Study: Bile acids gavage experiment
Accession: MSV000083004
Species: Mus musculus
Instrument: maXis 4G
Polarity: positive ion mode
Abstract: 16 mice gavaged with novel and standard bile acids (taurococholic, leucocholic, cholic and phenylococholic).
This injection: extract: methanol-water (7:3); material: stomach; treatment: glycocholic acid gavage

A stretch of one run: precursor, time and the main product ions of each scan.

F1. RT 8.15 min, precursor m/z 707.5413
vs (above 50% of base peak): m/z 377.264
s (20-50%): m/z 184.073; 378.272
m (5-20%): m/z 379.271
w (below 5%): m/z 373.199; 377.112; 185.072; 263.235; 269.099; 351.268; 374.222; 357.193; 131.998; 484.251; 214.005; 176.996; 161.117; 272.065; 566.273; 97.103; 297.166; 355.119

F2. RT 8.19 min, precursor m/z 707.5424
vs (above 50% of base peak): m/z 377.264
s (20-50%): m/z 378.267
m (5-20%): m/z 353.266
w (below 5%): m/z 379.272; 354.270; 373.209; 184.074; 374.212

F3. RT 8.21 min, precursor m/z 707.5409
vs (above 50% of base peak): m/z 377.265; 353.264
s (20-50%): m/z 379.280; 378.267
m (5-20%): m/z 184.072; 373.212; 354.268; 374.210; 380.280

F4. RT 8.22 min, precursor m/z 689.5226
vs (above 50% of base peak): m/z 355.270; 354.267; 353.262; 356.277
s (20-50%): m/z 239.236
m (5-20%): m/z 313.272; 166.048; 479.250; 359.250; 604.326; 387.204; 481.258; 331.281; 551.498
w (below 5%): m/z 361.245; 196.055; 341.301; 314.278; 482.254; 95.088; 361.199; 480.256

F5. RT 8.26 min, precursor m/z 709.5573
vs (above 50% of base peak): m/z 353.264; 379.280
s (20-50%): m/z 354.267
m (5-20%): m/z 380.283
w (below 5%): m/z 355.270

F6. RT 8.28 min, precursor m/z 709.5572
vs (above 50% of base peak): m/z 353.264; 379.279
m (5-20%): m/z 354.267; 380.283
w (below 5%): m/z 355.271; 381.285

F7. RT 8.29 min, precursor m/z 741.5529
vs (above 50% of base peak): m/z 380.283; 381.285; 379.280
s (20-50%): m/z 382.289
m (5-20%): m/z 184.072; 385.259; 386.255; 385.761; 603.532
w (below 5%): m/z 169.025; 339.287; 409.267; 187.036; 383.297; 413.224; 265.249; 266.253; 599.493

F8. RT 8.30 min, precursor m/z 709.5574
vs (above 50% of base peak): m/z 353.264; 379.279
s (20-50%): m/z 354.267
m (5-20%): m/z 380.283
w (below 5%): m/z 355.271; 381.285

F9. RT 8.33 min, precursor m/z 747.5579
vs (above 50% of base peak): m/z 339.287
s (20-50%): m/z 340.291; 184.072
m (5-20%): m/z 393.260
w (below 5%): m/z 265.249; 605.544; 341.294; 379.280; 603.539; 185.076

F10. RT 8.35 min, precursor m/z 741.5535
vs (above 50% of base peak): m/z 380.283; 381.287; 379.280
s (20-50%): m/z 382.288
m (5-20%): m/z 413.216; 265.252
w (below 5%): m/z 385.761; 339.287; 385.264; 603.534; 184.074; 415.212; 383.297; 414.228

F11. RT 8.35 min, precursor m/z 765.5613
vs (above 50% of base peak): m/z 169.026
s (20-50%): m/z 113.000; 187.035
m (5-20%): m/z 184.073; 409.268; 297.276; 170.030; 411.280
w (below 5%): m/z 221.226; 239.234; 111.116; 299.292; 410.268; 339.291

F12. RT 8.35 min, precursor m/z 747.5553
vs (above 50% of base peak): m/z 339.286; 184.072
m (5-20%): m/z 340.289; 605.554; 393.259; 185.074; 603.531; 135.117; 265.249; 606.544; 604.537
w (below 5%): m/z 95.088; 111.121; 744.554; 325.202; 209.189; 379.284; 247.239; 310.301; 380.284; 339.159

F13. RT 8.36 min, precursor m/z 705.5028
vs (above 50% of base peak): m/z 349.208; 184.071; 379.280
s (20-50%): m/z 353.263; 350.213
m (5-20%): m/z 185.076
w (below 5%): m/z 313.254; 380.287; 125.000; 351.213; 275.183; 339.292; 479.271; 180.065; 262.256; 203.073; 351.178

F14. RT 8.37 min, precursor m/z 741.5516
vs (above 50% of base peak): m/z 380.283; 381.286; 379.280
s (20-50%): m/z 382.290
m (5-20%): m/z 413.217; 265.250
w (below 5%): m/z 385.263; 184.070; 339.287; 383.289; 414.214; 266.254; 385.758; 415.214; 386.261; 357.301; 603.530

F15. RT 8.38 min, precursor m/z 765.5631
vs (above 50% of base peak): m/z 169.025
s (20-50%): m/z 113.000
m (5-20%): m/z 187.037; 409.268; 184.073; 170.029
w (below 5%): m/z 411.282; 297.278; 298.282; 410.266; 97.103; 149.135

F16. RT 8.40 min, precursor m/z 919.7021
vs (above 50% of base peak): m/z 413.215; 385.257; 564.898
s (20-50%): m/z 357.298; 265.248; 385.763; 339.288; 386.254; 564.409; 415.212; 414.222
m (5-20%): m/z 383.759; 769.522; 387.255; 563.393; 340.293; 771.513; 358.307; 563.911; 147.104; 235.155; 507.266

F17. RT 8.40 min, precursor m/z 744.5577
vs (above 50% of base peak): m/z 339.289; 184.072
s (20-50%): m/z 605.549; 265.249; 603.532; 413.214
m (5-20%): m/z 357.306; 340.290; 606.549; 415.215; 604.535; 247.245; 185.077; 414.216; 385.270; 385.758; 417.209; 605.490; 259.050; 386.255
w (below 5%): m/z 603.481; 168.147

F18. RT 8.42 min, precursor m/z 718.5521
vs (above 50% of base peak): m/z 184.073
m (5-20%): m/z 265.251; 577.519; 266.253; 339.282; 247.241; 248.242; 340.289; 341.290; 425.281
w (below 5%): m/z 267.253; 578.513; 481.324; 149.135; 357.303; 122.102; 379.271; 177.159; 205.201; 239.237; 360.161; 233.103

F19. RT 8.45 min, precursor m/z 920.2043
vs (above 50% of base peak): m/z 357.299; 385.259; 413.223; 265.250
s (20-50%): m/z 414.224; 339.284; 563.915; 266.253; 415.212; 564.396; 563.410; 565.419; 564.920; 386.257; 383.757; 416.209; 340.302; 769.531
m (5-20%): m/z 283.262; 358.302; 386.755; 259.043

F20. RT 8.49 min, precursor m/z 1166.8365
vs (above 50% of base peak): m/z 184.074; 758.568
s (20-50%): m/z 759.564; 453.232
m (5-20%): m/z 454.237; 806.571; 807.563; 760.584; 455.255; 808.589; 364.261; 756.554; 809.586; 755.548
w (below 5%): m/z 805.544; 185.078; 456.269; 738.412; 747.432

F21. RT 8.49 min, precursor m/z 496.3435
vs (above 50% of base peak): m/z 140.069; 184.072
m (5-20%): m/z 104.106; 185.078; 336.128; 277.166; 155.106; 325.152; 193.121; 414.335; 251.061; 267.101; 281.125; 141.071; 256.084; 283.123; 181.088

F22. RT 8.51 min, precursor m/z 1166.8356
vs (above 50% of base peak): m/z 184.072; 758.576
s (20-50%): m/z 759.578; 453.237; 760.576
m (5-20%): m/z 806.564; 808.591; 756.564; 780.535; 807.564; 379.272; 454.218; 754.542; 186.072; 813.548
w (below 5%): m/z 455.246; 185.070; 759.858; 809.637; 184.000

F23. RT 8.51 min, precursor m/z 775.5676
vs (above 50% of base peak): m/z 419.275
s (20-50%): m/z 184.074; 420.278
m (5-20%): m/z 379.279
w (below 5%): m/z 380.287; 419.202; 349.201; 420.334; 185.076; 385.274

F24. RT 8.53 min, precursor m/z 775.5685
vs (above 50% of base peak): m/z 184.074; 419.276
m (5-20%): m/z 420.281; 379.286; 349.208; 133.081; 89.060; 185.076; 400.185
w (below 5%): m/z 385.270; 597.483; 773.594; 211.100; 379.224; 421.274; 147.100; 337.163; 637.560; 351.168; 87.047; 339.283; 195.066

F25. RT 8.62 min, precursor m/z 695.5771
vs (above 50% of base peak): m/z 379.279; 339.286
s (20-50%): m/z 340.287; 380.282
m (5-20%): m/z 135.004; 381.291
w (below 5%): m/z 551.505; 175.099; 199.136; 311.290; 177.091; 177.109; 265.094; 282.297; 256.225; 358.706; 448.223; 198.959; 253.106; 365.198; 213.107; 137.060

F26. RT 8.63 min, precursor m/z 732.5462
vs (above 50% of base peak): m/z 379.280; 184.073
m (5-20%): m/z 380.281
w (below 5%): m/z 375.224; 185.076; 377.267

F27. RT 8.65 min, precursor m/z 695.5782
vs (above 50% of base peak): m/z 379.279; 339.286
s (20-50%): m/z 380.283
m (5-20%): m/z 340.285; 381.286; 337.274; 184.072
w (below 5%): m/z 341.287; 377.273; 270.982; 379.224; 309.279; 163.152; 343.181; 551.496; 338.273; 293.155; 337.121; 369.190; 224.101; 328.307; 209.076

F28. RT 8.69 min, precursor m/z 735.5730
vs (above 50% of base peak): m/z 184.072; 379.279
m (5-20%): m/z 380.284; 185.073
w (below 5%): m/z 117.089; 133.084; 735.565; 125.001; 302.141; 175.105; 381.282

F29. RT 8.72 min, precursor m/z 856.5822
vs (above 50% of base peak): m/z 184.073; 673.516; 856.577
s (20-50%): m/z 797.505; 674.519; 798.508; 207.997
m (5-20%): m/z 146.983; 185.072; 80.058; 675.519; 397.226; 263.173; 86.097; 285.230; 572.332; 235.154; 89.062; 445.262; 119.084; 380.294; 423.277

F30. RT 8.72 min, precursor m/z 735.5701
vs (above 50% of base peak): m/z 184.072
s (20-50%): m/z 379.281
m (5-20%): m/z 380.285; 185.076; 377.267
w (below 5%): m/z 186.074

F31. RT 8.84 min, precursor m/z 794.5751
vs (above 50% of base peak): m/z 184.073
s (20-50%): m/z 146.983
m (5-20%): m/z 611.498; 731.511; 736.510; 733.503; 735.494; 732.499; 612.501; 790.581; 327.221; 162.953
w (below 5%): m/z 109.104; 164.994; 792.580; 590.511; 137.133; 86.096; 613.483; 586.522; 609.515; 185.069

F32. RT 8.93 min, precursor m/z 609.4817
vs (above 50% of base peak): m/z 327.226; 184.072
s (20-50%): m/z 328.227
m (5-20%): m/z 104.107; 606.457; 317.066; 307.160; 185.076; 249.014; 95.054; 121.105; 181.080; 272.112
w (below 5%): m/z 164.924; 137.095; 189.013; 261.157; 99.076; 279.224; 439.220; 281.128; 193.117

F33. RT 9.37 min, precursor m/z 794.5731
vs (above 50% of base peak): m/z 184.073
m (5-20%): m/z 146.983; 191.126; 164.011; 185.074; 611.492; 179.065; 605.571; 651.532; 147.098
w (below 5%): m/z 133.088; 737.497; 199.143; 331.187; 627.321; 147.981; 735.449; 304.196; 792.537; 146.121; 397.220; 205.140

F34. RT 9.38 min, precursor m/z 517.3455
vs (above 50% of base peak): m/z 135.004; 517.345
s (20-50%): m/z 324.270; 453.237; 120.082; 515.389
m (5-20%): m/z 206.062; 325.272; 195.104; 166.087; 123.043; 97.067; 307.240; 207.140; 116.056; 139.070; 123.082; 174.098; 459.235; 163.111; 104.107; 176.065

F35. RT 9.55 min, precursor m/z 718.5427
vs (above 50% of base peak): m/z 184.072
m (5-20%): m/z 577.521; 185.074; 578.511; 213.105; 131.113; 395.243; 653.347; 168.891; 140.076; 265.252; 349.210; 147.099; 195.099
w (below 5%): m/z 306.289; 125.096; 201.123; 194.086; 296.897; 575.514; 282.282; 163.149

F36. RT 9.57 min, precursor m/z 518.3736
vs (above 50% of base peak): m/z 361.190
s (20-50%): m/z 305.127; 417.249; 473.318; 362.194
m (5-20%): m/z 135.003; 306.123; 453.237; 418.260; 249.063; 175.115; 247.944; 165.120
w (below 5%): m/z 459.246; 195.099; 364.221; 347.142; 85.025; 259.273; 173.032; 178.003

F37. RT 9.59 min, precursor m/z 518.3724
vs (above 50% of base peak): m/z 361.192
s (20-50%): m/z 417.254; 305.129; 362.200
m (5-20%): m/z 473.312; 474.309; 135.001; 363.179; 418.270; 249.066; 244.979; 306.136; 148.123; 229.095; 461.366
w (below 5%): m/z 205.161; 307.136; 242.011

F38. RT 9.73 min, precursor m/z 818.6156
vs (above 50% of base peak): m/z 184.073
m (5-20%): m/z 133.085; 481.273; 177.112; 191.128; 205.143; 146.981; 199.096; 250.172; 185.073
w (below 5%): m/z 361.269; 482.275; 119.088; 345.200; 145.121; 193.088; 129.096; 89.059; 184.044; 592.365; 315.170; 756.549

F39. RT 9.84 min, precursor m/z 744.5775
vs (above 50% of base peak): m/z 184.071
s (20-50%): m/z 605.548
m (5-20%): m/z 603.534; 147.098; 177.114; 267.268; 135.000; 89.070; 149.132; 191.124; 164.006; 205.144; 308.273
w (below 5%): m/z 117.053; 255.115; 219.160; 253.160; 531.346; 101.058; 240.245; 264.180; 166.082

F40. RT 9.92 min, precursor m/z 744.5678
vs (above 50% of base peak): m/z 184.071
s (20-50%): m/z 605.545
m (5-20%): m/z 603.527; 121.104; 235.132; 195.094; 137.057; 604.531; 185.072; 265.261; 102.064; 260.150; 79.054; 153.130; 249.169; 145.121; 137.094; 339.282; 251.083; 204.129; 266.142; 103.073

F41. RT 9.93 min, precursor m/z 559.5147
vs (above 50% of base peak): m/z 559.511
m (5-20%): m/z 135.007; 115.074; 218.917; 288.085; 123.117; 385.185; 442.334; 501.401; 245.170; 475.161; 137.061; 192.111; 175.109; 315.192; 557.412; 255.122

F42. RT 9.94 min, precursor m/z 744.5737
vs (above 50% of base peak): m/z 184.073
m (5-20%): m/z 147.103; 605.549; 603.529; 209.077; 606.552; 206.150; 363.203; 605.514; 133.084; 306.275; 138.063; 83.080; 463.062; 123.047; 185.071; 285.167; 200.145; 311.143; 329.159; 325.136; 409.210

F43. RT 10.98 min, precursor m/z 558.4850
vs (above 50% of base peak): m/z 558.492
s (20-50%): m/z 226.948
m (5-20%): m/z 181.083; 502.462; 121.101; 161.006; 158.962; 133.983; 253.116; 203.038; 209.082; 166.098; 355.167; 214.080; 295.136; 137.059; 178.016; 209.111; 237.102; 248.134; 493.067; 160.029

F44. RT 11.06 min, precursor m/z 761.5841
vs (above 50% of base peak): m/z 184.073
s (20-50%): m/z 226.952; 158.964
m (5-20%): m/z 146.986; 275.082; 562.522; 165.140; 279.157; 101.075; 699.519; 759.445; 455.229; 558.475; 574.515; 163.110; 282.966
w (below 5%): m/z 139.071; 233.172; 245.076; 389.172; 729.460

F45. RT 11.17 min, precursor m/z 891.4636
vs (above 50% of base peak): m/z 226.951; 158.964
s (20-50%): m/z 756.555
m (5-20%): m/z 757.554; 451.269; 86.100; 489.069; 191.064; 273.077; 146.975; 159.977; 697.500; 758.550; 295.142; 160.036; 193.188; 536.172; 305.057; 204.965

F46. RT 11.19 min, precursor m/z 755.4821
vs (above 50% of base peak): m/z 687.495; 146.982
s (20-50%): m/z 688.505
m (5-20%): m/z 573.489; 617.508; 184.074; 381.210; 697.470; 551.506; 395.213; 135.003; 689.498; 147.986; 191.029; 293.134; 223.155; 225.072; 384.205; 331.123; 359.173; 269.144; 363.210

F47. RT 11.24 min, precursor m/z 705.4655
vs (above 50% of base peak): m/z 637.483
s (20-50%): m/z 638.488
m (5-20%): m/z 184.077; 639.484; 179.106; 637.399; 103.015; 239.094; 436.103; 137.064; 170.116; 309.046
w (below 5%): m/z 226.951; 321.114; 323.157; 295.120; 176.065; 337.153

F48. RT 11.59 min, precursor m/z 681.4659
vs (above 50% of base peak): m/z 613.486
s (20-50%): m/z 614.489
m (5-20%): m/z 135.002; 295.154; 181.079; 615.519; 233.110; 158.962; 663.438; 90.974; 255.082; 406.952
w (below 5%): m/z 249.111; 389.320; 212.129; 237.103; 238.105; 221.111; 299.200; 383.242; 403.173; 405.222

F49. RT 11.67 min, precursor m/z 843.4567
vs (above 50% of base peak): m/z 226.952
s (20-50%): m/z 158.966; 639.500
m (5-20%): m/z 136.053; 227.023; 357.139
w (below 5%): m/z 451.284; 265.143; 87.044; 181.082; 215.161; 333.230

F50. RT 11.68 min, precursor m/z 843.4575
vs (above 50% of base peak): m/z 226.949; 158.964
m (5-20%): m/z 639.506; 159.967; 640.508; 99.080; 123.044; 228.007; 181.041; 580.262; 249.188; 383.188; 425.218; 160.037; 181.128
w (below 5%): m/z 147.001; 163.000; 325.203; 841.483

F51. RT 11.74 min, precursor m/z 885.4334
vs (above 50% of base peak): m/z 226.952
m (5-20%): m/z 158.965; 294.943; 267.116; 613.473; 293.926
w (below 5%): m/z 227.957; 270.982; 295.007; 464.996; 543.271; 739.671

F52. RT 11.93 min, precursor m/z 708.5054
vs (above 50% of base peak): m/z 639.495; 551.324; 607.388; 663.449; 495.265; 640.495
s (20-50%): m/z 552.330; 496.267; 664.447; 608.397
m (5-20%): m/z 665.438; 641.494; 665.479; 301.216; 607.234; 181.074; 553.335; 551.269; 359.257; 609.413
w (below 5%): m/z 436.204; 609.374

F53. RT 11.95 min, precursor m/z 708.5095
vs (above 50% of base peak): m/z 551.328; 607.389; 495.264; 663.453
s (20-50%): m/z 608.396; 552.333; 639.494; 664.463; 640.499
m (5-20%): m/z 553.335; 496.267; 609.407; 665.462; 439.195; 439.232
w (below 5%): m/z 641.499; 440.205; 191.069; 607.306; 497.274; 551.209; 663.363

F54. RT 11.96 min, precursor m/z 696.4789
vs (above 50% of base peak): m/z 560.502
s (20-50%): m/z 561.507
m (5-20%): m/z 560.418; 103.084; 454.044; 562.521; 353.152; 311.111; 132.993; 238.116; 562.496; 137.056; 551.223; 197.081; 162.993
w (below 5%): m/z 146.983; 367.177

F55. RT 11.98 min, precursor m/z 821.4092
vs (above 50% of base peak): m/z 685.437
s (20-50%): m/z 686.442; 756.553
m (5-20%): m/z 226.953; 687.437; 146.975; 291.118; 697.474; 686.386; 639.523; 294.139; 401.234; 184.080; 148.980; 283.107; 281.134; 757.511; 341.112
w (below 5%): m/z 492.287; 217.082; 453.217; 415.266

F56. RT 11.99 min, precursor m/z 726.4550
vs (above 50% of base peak): m/z 685.434
s (20-50%): m/z 686.437
m (5-20%): m/z 687.441

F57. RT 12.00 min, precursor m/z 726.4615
vs (above 50% of base peak): m/z 685.437
s (20-50%): m/z 686.440
m (5-20%): m/z 687.446

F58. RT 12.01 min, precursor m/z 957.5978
vs (above 50% of base peak): m/z 295.149; 226.950
s (20-50%): m/z 293.135; 294.940
m (5-20%): m/z 296.157; 686.448; 685.424; 291.120; 297.128; 270.976; 824.538; 158.962; 193.088; 291.188
w (below 5%): m/z 249.124; 299.189; 499.206; 165.053; 756.540; 227.958; 277.130; 340.978

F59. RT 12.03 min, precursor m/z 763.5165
vs (above 50% of base peak): m/z 184.073
s (20-50%): m/z 226.949
m (5-20%): m/z 101.072; 158.969; 279.111; 169.081; 365.163; 115.079; 721.127; 237.116; 365.134; 173.149; 418.299; 157.083; 321.139; 184.042; 177.082

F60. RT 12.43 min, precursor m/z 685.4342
vs (above 50% of base peak): m/z 685.440
s (20-50%): m/z 615.495
m (5-20%): m/z 616.503
w (below 5%): m/z 617.503; 90.977; 135.004; 277.178; 272.091; 399.232; 506.298; 237.102; 411.200; 181.088; 267.112; 321.163; 111.013; 207.106; 323.165; 347.300; 229.085; 541.325; 173.016
